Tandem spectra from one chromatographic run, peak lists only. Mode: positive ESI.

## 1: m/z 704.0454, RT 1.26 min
84.0801, 3 / 602.0297, 12 / 622.0237, 5 / 644.0091, 100 / 645.0149, 15 / 685.9618, 4

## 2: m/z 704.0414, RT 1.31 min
84.0800, 7 / 602.0199, 9 / 622.0316, 7 / 643.9199, 4 / 644.0107, 100 / 645.0125, 14 / 685.9763, 5

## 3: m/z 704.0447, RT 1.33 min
582.0167, 5 / 602.0190, 12 / 622.0223, 4 / 644.0090, 100 / 645.0181, 10

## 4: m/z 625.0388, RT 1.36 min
393.9713, 3 / 455.9890, 2 / 475.9929, 3 / 477.9892, 5 / 540.0057, 12 / 558.0182, 4 / 622.0287, 100 / 623.0316, 19

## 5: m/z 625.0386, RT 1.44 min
393.9705, 2 / 455.9877, 2 / 475.9931, 3 / 477.9898, 5 / 540.0061, 12 / 558.0169, 4 / 622.0285, 100 / 623.0316, 20

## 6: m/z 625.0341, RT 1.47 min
393.9714, 3 / 455.9881, 3 / 475.9943, 3 / 477.9898, 5 / 540.0057, 13 / 558.0162, 4 / 622.0287, 100 / 623.0318, 20

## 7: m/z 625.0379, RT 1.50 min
393.9711, 3 / 455.9875, 2 / 475.9933, 3 / 477.9907, 4 / 540.0057, 12 / 558.0167, 4 / 622.0290, 100 / 623.0319, 20

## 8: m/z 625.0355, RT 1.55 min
393.9712, 3 / 455.9878, 2 / 475.9937, 3 / 477.9893, 4 / 540.0057, 12 / 558.0158, 4 / 622.0289, 100 / 623.0318, 20

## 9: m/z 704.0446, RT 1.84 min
84.0823, 7 / 582.0121, 4 / 602.0224, 12 / 603.0215, 4 / 622.0270, 8 / 644.0098, 100 / 645.0103, 18 / 685.9771, 6

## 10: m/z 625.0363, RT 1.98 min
393.9710, 3 / 455.9888, 2 / 475.9941, 2 / 477.9901, 5 / 540.0066, 12 / 558.0179, 3 / 622.0287, 100 / 623.0320, 18

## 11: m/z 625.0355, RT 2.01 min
393.9718, 2 / 475.9934, 3 / 477.9888, 4 / 540.0053, 12 / 558.0164, 4 / 622.0286, 100 / 623.0316, 19

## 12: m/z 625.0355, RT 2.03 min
393.9697, 2 / 455.9870, 2 / 475.9936, 2 / 477.9889, 4 / 540.0056, 11 / 558.0171, 4 / 622.0283, 100 / 623.0317, 19

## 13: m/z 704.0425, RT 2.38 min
83.0208, 4 / 86.0969, 4 / 602.0179, 13 / 644.0111, 100 / 645.0151, 13 / 646.0119, 3

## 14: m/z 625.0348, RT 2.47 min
393.9714, 3 / 455.9879, 2 / 475.9945, 3 / 477.9896, 4 / 540.0070, 11 / 558.0169, 4 / 622.0289, 100 / 623.0316, 19

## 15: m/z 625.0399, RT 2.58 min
393.9716, 3 / 455.9869, 2 / 475.9943, 3 / 477.9892, 5 / 540.0062, 13 / 558.0173, 4 / 622.0289, 100 / 623.0322, 18

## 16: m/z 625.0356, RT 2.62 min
393.9702, 3 / 455.9879, 2 / 475.9948, 2 / 477.9894, 5 / 540.0063, 12 / 558.0159, 3 / 622.0289, 100 / 623.0317, 19

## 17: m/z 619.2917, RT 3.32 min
289.9423, 7 / 331.9545, 12 / 351.9589, 7 / 393.9709, 19 / 395.9652, 4 / 413.9778, 13 / 415.9706, 12 / 455.9878, 18 / 457.9858, 7 / 475.9931, 20 /
477.9897, 39 / 540.0060, 100 / 541.0095, 8 / 558.0167, 29

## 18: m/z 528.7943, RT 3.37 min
70.0665, 7 / 112.0869, 9 / 143.1187, 10 / 175.1182, 13 / 187.1445, 75 / 215.1366, 8 / 251.1667, 8 / 345.2265, 10 / 355.7001, 16 / 364.2147, 100 /
364.7173, 34 / 365.2190, 8 / 484.3016, 7 / 528.7954, 63

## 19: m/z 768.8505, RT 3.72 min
159.0756, 24 / 175.1177, 25 / 187.0705, 69 / 274.1031, 29 / 313.1133, 20 / 331.1241, 20 / 445.2539, 66 / 460.1690, 22 / 574.2965, 41 / 645.3319, 100 /
646.3314, 20 / 758.4151, 44 / 759.4197, 30 / 768.8503, 20

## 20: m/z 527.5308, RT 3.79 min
70.0648, 5 / 110.0707, 5 / 136.0753, 4 / 158.0930, 3 / 241.1307, 6 / 307.1389, 3 / 378.1782, 5 / 470.2514, 4 / 518.7855, 6 / 525.2880, 100

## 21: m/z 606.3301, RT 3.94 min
110.0716, 69 / 138.0654, 13 / 159.0923, 25 / 166.0609, 100 / 175.1179, 28 / 223.1550, 44 / 234.1245, 39 / 251.1505, 100 / 296.1504, 21 / 437.2302, 18 /
549.7903, 43 / 550.2880, 29 / 550.7869, 13 / 606.3284, 24

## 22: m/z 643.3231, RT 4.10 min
86.0961, 12 / 110.0721, 20 / 173.0904, 8 / 173.1280, 100 / 175.1180, 10 / 201.0891, 9 / 201.1239, 22 / 202.1242, 6 / 252.1127, 16 / 255.2090, 11 /
322.1844, 14 / 365.1949, 11 / 451.2309, 8 / 602.0121, 6

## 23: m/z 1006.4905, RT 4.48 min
86.0959, 17 / 155.0810, 17 / 263.1390, 63 / 367.2352, 26 / 395.2303, 25 / 464.2140, 13 / 563.2829, 13 / 677.8140, 11 / 731.8416, 27 / 732.3480, 16 /
808.8787, 64 / 809.3793, 55 / 809.8810, 28 / 1006.4925, 100

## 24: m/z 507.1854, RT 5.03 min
136.9209, 25 / 154.9328, 24 / 172.9420, 22 / 177.9486, 15 / 190.9512, 19 / 195.9594, 18 / 213.9684, 19 / 343.1395, 11 / 345.1796, 11 / 363.1880, 13 /
407.1205, 28 / 425.1321, 29 / 443.1399, 100 / 444.1438, 27

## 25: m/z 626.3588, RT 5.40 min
456.9894, 2 / 476.9953, 3 / 478.9908, 3 / 540.0091, 2 / 541.0095, 10 / 542.0089, 2 / 559.0180, 3 / 622.0324, 4 / 623.0315, 100 / 624.0327, 27

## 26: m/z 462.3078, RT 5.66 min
198.1888, 5 / 226.2174, 7 / 226.2531, 24 / 227.2561, 10 / 268.2628, 100 / 269.2683, 18 / 286.0165, 6 / 286.2775, 16 / 332.9383, 5

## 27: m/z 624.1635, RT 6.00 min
393.9712, 2 / 475.9943, 2 / 477.9903, 4 / 540.0058, 11 / 558.0165, 4 / 622.0286, 100

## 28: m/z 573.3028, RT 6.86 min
85.1040, 3 / 95.0851, 4 / 98.9866, 5 / 109.1020, 4 / 155.0115, 19 / 239.2377, 6 / 313.2713, 100 / 314.2773, 28 / 315.2789, 3

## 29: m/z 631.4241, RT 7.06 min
317.1798, 37 / 318.1843, 12 / 335.1896, 100 / 336.1938, 20 / 337.1934, 3 / 337.2343, 2 / 341.2028, 3 / 353.2003, 86 / 354.2014, 17 / 355.1989, 2 /
595.3989, 4 / 596.4059, 2

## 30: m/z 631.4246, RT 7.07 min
317.1796, 38 / 318.1824, 8 / 319.1844, 5 / 335.1885, 100 / 336.1918, 16 / 337.1998, 4 / 337.2364, 3 / 351.1585, 4 / 353.2001, 79 / 354.2047, 14 /
355.2048, 3 / 371.2096, 2 / 595.4156, 2 / 596.3995, 4

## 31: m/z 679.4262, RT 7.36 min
341.1794, 100 / 342.1818, 20 / 343.1979, 5 / 359.1883, 49 / 360.1975, 8 / 361.2007, 15 / 362.2188, 5 / 365.2031, 8 / 377.1999, 7 / 379.2170, 7 /
622.0292, 21 / 639.2957, 5

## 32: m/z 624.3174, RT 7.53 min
393.9702, 2 / 477.9892, 4 / 540.0060, 11 / 558.0176, 3 / 622.0287, 100

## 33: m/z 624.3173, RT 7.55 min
393.9701, 2 / 455.9874, 2 / 475.9944, 2 / 477.9895, 5 / 540.0057, 13 / 558.0162, 4 / 622.0285, 100

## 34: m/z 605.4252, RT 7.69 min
341.3076, 2 / 342.3055, 3 / 343.2163, 2 / 605.4235, 100

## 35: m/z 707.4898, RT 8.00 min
437.2018, 3 / 644.0164, 6 / 707.4918, 100

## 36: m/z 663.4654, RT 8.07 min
311.0479, 5 / 663.4677, 100

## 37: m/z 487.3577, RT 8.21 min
485.1171, 5 / 485.3140, 9 / 487.3592, 100

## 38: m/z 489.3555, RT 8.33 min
487.3317, 11 / 489.3547, 100

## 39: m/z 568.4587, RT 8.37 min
102.0923, 8 / 123.1183, 13 / 124.1222, 4 / 311.2936, 32 / 312.2968, 4 / 328.3220, 4 / 368.1982, 3 / 368.3525, 100 / 369.3572, 26 / 370.3548, 7 /
394.3671, 6 / 395.3665, 6 / 533.3232, 5 / 568.4553, 29

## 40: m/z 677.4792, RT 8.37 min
115.0366, 3 / 603.3671, 3 / 619.1414, 3 / 677.4805, 100

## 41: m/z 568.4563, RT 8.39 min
81.0699, 3 / 102.0904, 4 / 123.1180, 12 / 124.1200, 4 / 311.2920, 28 / 312.2937, 3 / 313.3013, 3 / 328.3225, 4 / 368.3517, 100 / 369.3550, 17 /
370.3602, 4 / 394.3685, 9 / 568.4558, 24

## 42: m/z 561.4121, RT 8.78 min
247.1750, 5 / 337.2343, 5 / 339.2520, 12 / 559.3934, 24 / 561.4116, 100

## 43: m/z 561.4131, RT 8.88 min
281.1722, 1 / 337.2368, 6 / 339.2482, 5 / 529.3228, 1 / 543.4013, 4 / 544.4104, 1 / 558.3755, 1 / 559.1309, 8 / 559.3990, 4 / 561.4131, 100

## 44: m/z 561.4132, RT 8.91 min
281.1698, 3 / 283.1849, 4 / 339.2488, 6 / 340.2485, 3 / 357.0646, 2 / 543.4084, 3 / 559.1306, 100 / 559.4042, 11 / 561.4114, 88

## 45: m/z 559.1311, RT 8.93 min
225.0460, 3 / 227.0396, 4 / 281.1738, 5 / 301.0598, 7 / 301.2113, 3 / 337.2335, 3 / 339.2523, 3 / 355.0634, 3 / 356.0686, 3 / 357.0648, 8 /
358.0685, 4 / 373.0975, 2 / 557.3822, 4 / 559.1312, 100

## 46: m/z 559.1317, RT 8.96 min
184.8966, 9 / 225.0464, 6 / 281.1717, 7 / 299.0662, 9 / 339.2544, 13 / 357.0625, 10 / 557.3837, 18 / 559.1301, 100

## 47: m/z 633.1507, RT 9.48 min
149.0447, 2 / 223.0632, 3 / 225.0607, 3 / 285.0099, 2 / 287.0085, 3 / 299.0625, 2 / 300.0624, 3 / 301.0617, 4 / 355.0696, 6 / 356.0722, 4 /
357.0679, 10 / 358.0633, 3 / 373.0952, 3 / 633.1503, 100

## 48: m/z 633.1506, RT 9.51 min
223.0626, 5 / 225.0633, 3 / 286.0096, 3 / 287.0099, 3 / 300.0634, 5 / 301.0597, 5 / 355.0678, 5 / 356.0712, 7 / 357.0670, 11 / 358.0726, 4 /
359.0310, 5 / 361.0258, 3 / 431.0843, 3 / 633.1503, 100

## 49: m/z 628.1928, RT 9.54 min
223.0630, 39 / 225.0428, 28 / 267.0008, 18 / 281.0497, 23 / 285.0118, 39 / 286.0119, 12 / 299.0607, 50 / 300.0668, 16 / 355.0705, 100 / 356.0721, 26 /
357.0685, 20 / 359.0314, 11 / 371.1003, 14 / 625.0363, 20

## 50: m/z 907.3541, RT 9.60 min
739.3871, 1 / 886.3641, 1 / 907.3508, 100

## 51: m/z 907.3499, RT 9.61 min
284.8153, 1 / 515.1984, 1 / 739.3765, 1 / 887.3689, 1 / 888.3722, 1 / 907.3491, 100

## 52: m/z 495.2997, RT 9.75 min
237.1133, 4 / 495.3004, 100

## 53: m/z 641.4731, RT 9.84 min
211.0926, 5 / 361.2328, 100 / 362.2391, 12 / 639.4554, 11 / 641.4711, 54

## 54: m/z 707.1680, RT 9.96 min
149.0442, 4 / 223.0653, 3 / 285.0100, 3 / 299.0624, 3 / 300.0629, 3 / 355.0716, 5 / 356.0711, 4 / 357.0654, 13 / 358.0698, 5 / 360.0254, 3 /
361.0292, 5 / 373.1013, 3 / 431.0862, 3 / 707.1688, 100

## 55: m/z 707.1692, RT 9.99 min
167.0550, 3 / 223.0639, 4 / 224.0638, 4 / 225.0604, 3 / 285.0074, 3 / 287.0066, 3 / 299.0602, 5 / 300.0636, 4 / 301.0575, 4 / 355.0701, 6 /
356.0707, 4 / 357.0704, 11 / 361.0271, 4 / 707.1696, 100

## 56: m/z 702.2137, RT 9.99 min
167.0547, 17 / 223.0639, 46 / 225.0453, 19 / 281.0511, 21 / 285.0096, 26 / 299.0616, 49 / 341.0160, 16 / 355.0702, 100 / 356.0703, 40 / 357.0681, 22 /
359.0315, 41 / 360.0301, 16 / 371.1019, 31 / 429.0890, 32

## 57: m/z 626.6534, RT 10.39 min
190.8999, 4 / 414.9792, 5 / 415.9843, 4 / 456.9979, 4 / 475.9928, 4 / 478.9939, 11 / 540.0075, 4 / 541.0077, 15 / 542.0093, 5 / 559.0115, 4 /
622.0327, 6 / 623.0297, 85 / 624.0326, 100 / 625.0339, 10

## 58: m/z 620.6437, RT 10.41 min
289.9434, 7 / 331.9553, 11 / 351.9610, 6 / 353.9560, 5 / 393.9714, 20 / 413.9773, 11 / 415.9742, 14 / 455.9877, 21 / 457.9856, 8 / 475.9937, 24 /
477.9897, 39 / 540.0060, 100 / 541.0082, 13 / 558.0172, 32

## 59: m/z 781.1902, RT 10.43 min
149.0433, 4 / 223.0646, 6 / 225.0607, 4 / 299.0667, 5 / 301.0574, 6 / 355.0703, 13 / 356.0721, 8 / 357.0693, 16 / 358.0661, 4 / 361.0239, 5 /
371.1023, 5 / 372.1067, 5 / 373.0983, 4 / 781.1877, 100

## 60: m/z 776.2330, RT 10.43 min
149.0440, 11 / 223.0638, 39 / 281.0511, 14 / 285.0099, 19 / 299.0616, 41 / 300.0614, 13 / 355.0699, 100 / 356.0699, 30 / 357.0701, 26 / 359.0273, 32 /
360.0307, 11 / 371.1003, 36 / 372.1004, 12 / 429.0890, 28

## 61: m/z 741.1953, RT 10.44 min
147.0657, 19 / 149.0456, 36 / 167.0553, 28 / 221.0844, 17 / 225.0418, 22 / 239.0955, 34 / 281.0515, 37 / 299.0602, 100 / 300.0605, 28 / 341.0196, 21 /
355.0689, 24 / 359.0291, 51 / 360.0307, 17 / 415.0388, 32

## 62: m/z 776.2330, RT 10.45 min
223.0643, 35 / 281.0499, 13 / 285.0105, 26 / 299.0605, 49 / 300.0641, 14 / 341.0160, 12 / 355.0702, 100 / 356.0701, 37 / 357.0673, 21 / 359.0275, 44 /
360.0299, 11 / 371.1011, 30 / 372.1022, 13 / 429.0897, 24

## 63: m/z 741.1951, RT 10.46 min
149.0432, 24 / 167.0550, 24 / 225.0427, 25 / 239.0940, 30 / 281.0522, 34 / 282.0497, 17 / 299.0616, 100 / 301.0594, 18 / 341.0161, 15 / 355.0698, 19 /
359.0278, 59 / 360.0279, 17 / 415.0347, 20 / 416.0380, 12

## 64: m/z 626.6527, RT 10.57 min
190.8979, 6 / 413.9810, 4 / 456.9971, 5 / 458.9886, 4 / 476.9946, 7 / 478.9911, 6 / 540.0049, 4 / 541.0101, 16 / 542.0052, 11 / 560.0157, 5 /
622.0260, 4 / 623.0301, 100 / 624.0348, 91 / 625.0378, 7

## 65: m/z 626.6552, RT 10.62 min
190.9020, 6 / 393.9708, 4 / 394.9791, 7 / 457.9899, 4 / 477.9919, 7 / 540.0106, 5 / 541.0085, 8 / 542.0057, 12 / 559.0219, 5 / 560.0209, 6 /
622.0330, 6 / 623.0347, 80 / 624.0341, 100 / 625.0339, 10

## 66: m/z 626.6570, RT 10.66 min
124.0875, 6 / 190.9029, 9 / 393.9729, 6 / 456.9848, 6 / 477.9964, 11 / 478.9994, 5 / 540.0084, 6 / 541.0072, 14 / 542.0139, 15 / 559.0205, 7 /
622.0269, 7 / 623.0331, 88 / 624.0330, 100 / 625.0407, 14

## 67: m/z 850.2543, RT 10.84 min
223.0637, 25 / 281.0511, 16 / 285.0110, 23 / 297.0810, 15 / 299.0608, 34 / 355.0703, 100 / 356.0706, 54 / 357.0686, 25 / 359.0295, 43 / 360.0293, 14 /
371.1007, 39 / 372.1001, 19 / 429.0910, 32 / 430.0878, 18

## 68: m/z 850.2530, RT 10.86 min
223.0642, 22 / 281.0515, 12 / 285.0107, 16 / 297.0813, 11 / 299.0618, 28 / 341.0182, 12 / 355.0701, 100 / 356.0698, 33 / 357.0679, 20 / 359.0292, 31 /
371.1008, 34 / 372.1025, 12 / 429.0870, 25 / 445.1206, 10

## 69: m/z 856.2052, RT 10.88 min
223.0645, 17 / 285.0081, 12 / 299.0620, 15 / 301.0615, 15 / 355.0707, 36 / 356.0712, 33 / 357.0671, 47 / 358.0705, 22 / 359.0292, 15 / 359.0660, 12 /
360.0276, 13 / 361.0278, 18 / 373.1006, 17 / 856.2075, 100

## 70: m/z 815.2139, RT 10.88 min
149.0455, 24 / 221.0841, 23 / 225.0422, 17 / 239.0948, 30 / 281.0500, 21 / 285.0118, 16 / 299.0624, 51 / 300.0630, 17 / 301.0538, 12 / 355.0705, 100 /
356.0717, 32 / 357.0686, 14 / 359.0284, 21 / 415.0420, 19

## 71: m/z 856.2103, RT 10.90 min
285.0085, 21 / 299.0610, 25 / 301.0588, 16 / 355.0700, 54 / 356.0708, 44 / 357.0672, 44 / 358.0706, 29 / 359.0301, 21 / 359.0663, 13 / 361.0296, 15 /
371.1005, 18 / 373.0977, 13 / 431.0817, 17 / 856.2076, 100

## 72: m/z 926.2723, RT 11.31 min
223.0653, 22 / 285.0103, 13 / 299.0625, 27 / 341.0194, 15 / 355.0699, 100 / 356.0707, 37 / 357.0667, 24 / 359.0289, 37 / 371.1015, 54 / 372.1023, 20 /
373.0968, 17 / 429.0882, 36 / 430.0907, 15 / 445.1194, 19

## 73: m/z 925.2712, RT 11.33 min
223.0633, 19 / 281.0509, 14 / 285.0101, 14 / 299.0618, 33 / 355.0702, 100 / 356.0712, 34 / 357.0692, 21 / 359.0279, 39 / 371.1012, 40 / 372.1023, 14 /
373.0912, 10 / 429.0890, 33 / 430.0896, 14 / 445.1223, 12

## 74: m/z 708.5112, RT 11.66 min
137.0548, 7 / 439.1996, 11 / 495.2639, 73 / 496.2732, 24 / 551.3277, 88 / 552.3329, 30 / 553.3270, 10 / 607.3896, 100 / 608.3952, 35 / 609.3924, 12 /
663.4489, 76 / 664.4591, 40 / 665.4576, 18 / 705.5238, 6

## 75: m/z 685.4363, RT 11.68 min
685.4362, 100

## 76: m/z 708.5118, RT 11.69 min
439.2041, 21 / 495.2647, 88 / 496.2735, 32 / 496.8825, 3 / 497.2697, 6 / 551.3326, 88 / 552.3310, 36 / 553.3307, 6 / 607.3922, 100 / 608.3943, 53 /
609.3893, 6 / 663.4553, 98 / 664.4516, 28 / 665.4617, 11

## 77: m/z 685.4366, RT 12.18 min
90.9770, 6 / 133.9854, 5 / 158.9638, 12 / 163.0718, 5 / 175.0367, 9 / 176.0636, 6 / 216.9280, 6 / 226.9499, 8 / 683.4602, 6 / 685.4329, 100

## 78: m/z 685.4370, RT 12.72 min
64.9773, 5 / 115.9646, 4 / 120.9857, 5 / 123.0432, 6 / 132.9841, 7 / 140.0673, 5 / 156.9857, 11 / 158.9644, 10 / 175.0340, 5 / 176.0647, 11 /
216.9220, 8 / 226.9483, 9 / 343.1725, 5 / 685.4370, 100

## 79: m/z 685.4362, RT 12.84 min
90.9770, 7 / 132.9860, 11 / 158.9651, 15 / 216.9221, 11 / 226.9476, 8 / 230.9821, 5 / 244.9465, 5 / 320.9443, 5 / 683.4346, 6 / 683.6309, 5 /
685.4375, 100

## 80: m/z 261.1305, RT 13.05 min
133.0669, 10 / 161.0951, 9 / 179.1022, 6 / 189.0934, 7 / 220.1714, 9 / 261.1307, 100

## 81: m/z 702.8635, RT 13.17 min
90.9778, 9 / 158.9648, 29 / 226.9517, 100 / 227.9546, 7 / 280.8954, 8 / 282.8866, 4 / 291.9063, 5 / 294.9480, 5 / 362.9297, 11 / 430.9164, 4 /
432.8412, 6 / 643.9930, 5

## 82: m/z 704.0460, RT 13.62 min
602.0305, 5 / 622.0305, 6 / 644.0114, 100 / 645.0129, 15

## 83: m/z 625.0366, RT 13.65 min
393.9706, 3 / 455.9876, 2 / 475.9931, 2 / 477.9900, 4 / 540.0061, 12 / 558.0178, 4 / 622.0289, 100 / 623.0319, 19

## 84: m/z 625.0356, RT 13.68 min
393.9709, 2 / 475.9932, 2 / 477.9899, 5 / 540.0066, 12 / 558.0176, 3 / 622.0290, 100 / 623.0320, 18

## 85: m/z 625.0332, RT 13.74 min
393.9706, 3 / 455.9875, 2 / 475.9941, 3 / 477.9890, 4 / 540.0062, 12 / 558.0172, 4 / 622.0286, 100 / 623.0317, 20

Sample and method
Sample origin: Homo sapiens
MS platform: maXis
This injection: material: blood plasma; method: C18 reverse phase, positive ESI, Bruker maXis Impact HD; extract: ethanol-water (9:1); clinical group: AIDS
Data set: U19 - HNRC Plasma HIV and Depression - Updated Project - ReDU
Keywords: HNRC, Plasma, HIV, Depression
Repository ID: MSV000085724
